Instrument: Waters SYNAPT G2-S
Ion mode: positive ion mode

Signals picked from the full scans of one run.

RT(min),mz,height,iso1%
0.14,414.270,1.3e3,-
0.17,317.106,3.9e2,-
0.21,204.124,1.0e3,-
0.21,453.210,5.0e2,-
0.23,152.118,2.3e3,-
0.23,137.107,1.4e3,-
0.23,189.113,7.5e2,-
0.23,176.118,6.1e2,-
0.23,157.109,5.3e2,-
0.23,203.126,4.2e2,-
0.23,191.092,4.0e2,-
0.23,181.122,3.3e2,-
0.24,181.145,1.6e3,-
0.24,139.088,5.0e2,-
0.24,154.990,4.9e2,-
0.24,168.149,4.4e2,-
0.24,174.077,4.3e2,-
0.24,506.186,3.9e2,-
0.24,141.935,3.8e2,-
0.24,114.092,3.2e2,-
0.26,175.097,1.1e3,-
0.26,193.127,5.1e2,-
0.28,166.134,9.2e2,-
0.28,183.160,6.8e2,-
0.28,300.871,5.8e2,-
0.28,137.093,5.4e2,-
0.29,168.954,1.3e3,-
0.31,104.009,9.0e3,-
0.31,106.004,6.9e3,-
0.31,147.031,3.9e3,-
0.31,209.980,1.4e3,-
0.33,158.096,7.5e3,-
0.33,229.141,6.1e3,-
0.33,307.096,4.8e3,-
0.33,489.289,3.6e3,-
0.33,506.316,3.0e3,-
0.33,399.121,2.5e3,-
0.33,145.035,2.3e3,-
0.33,401.237,1.8e3,-
0.33,244.917,1.7e3,-
0.33,229.893,1.3e3,-
0.36,570.419,1.2e4,58
0.36,616.460,1.1e4,33
0.36,572.434,1.1e4,26
0.36,214.917,1.0e4,-
0.36,526.394,9.6e3,47
0.36,476.305,8.7e3,27
0.36,520.331,8.3e3,41
0.36,564.358,7.8e3,51
0.36,620.508,7.5e3,47
0.36,615.451,7.5e3,43
0.36,659.477,6.1e3,40
0.36,84.960,6.1e3,-
0.36,230.890,6.1e3,-
0.36,177.112,5.7e3,-
0.36,451.198,5.2e3,-
0.36,703.504,4.9e3,-
0.36,425.154,4.7e3,-
0.36,550.342,4.6e3,49
0.36,594.368,4.6e3,51
0.36,593.439,4.5e3,64
0.36,473.263,4.5e3,-
0.36,638.394,4.3e3,-
0.36,365.206,4.1e3,-
0.36,533.317,3.9e3,-
0.36,388.253,3.7e3,-
0.36,746.525,3.4e3,63
0.36,681.493,3.4e3,-
0.36,194.935,3.2e3,-
0.36,89.060,3.1e3,-
0.36,549.413,3.0e3,-
0.36,577.342,2.9e3,-
0.36,639.398,2.9e3,-
0.36,645.463,2.9e3,-
0.36,601.438,2.9e3,-
0.36,579.425,2.9e3,-
0.36,423.217,2.8e3,-
0.36,576.482,2.8e3,-
0.36,192.940,2.7e3,-
0.36,770.473,2.7e3,-
0.36,283.174,2.7e3,-
0.36,440.358,2.6e3,-
0.36,621.368,2.6e3,-
0.36,546.397,2.5e3,-
0.36,721.504,2.5e3,-
0.36,441.319,2.5e3,-
0.36,105.070,2.5e3,-
0.36,557.411,2.5e3,-
0.36,634.451,2.3e3,-
0.36,590.424,2.2e3,-
0.36,832.501,2.2e3,-
0.36,790.549,2.2e3,-
0.36,667.477,2.1e3,-
0.36,936.567,2.1e3,-
0.36,246.862,2.1e3,-
0.36,637.304,2.0e3,-
0.36,623.451,1.9e3,-
0.36,540.901,1.9e3,-
0.36,342.238,1.9e3,-
0.36,337.083,1.9e3,-
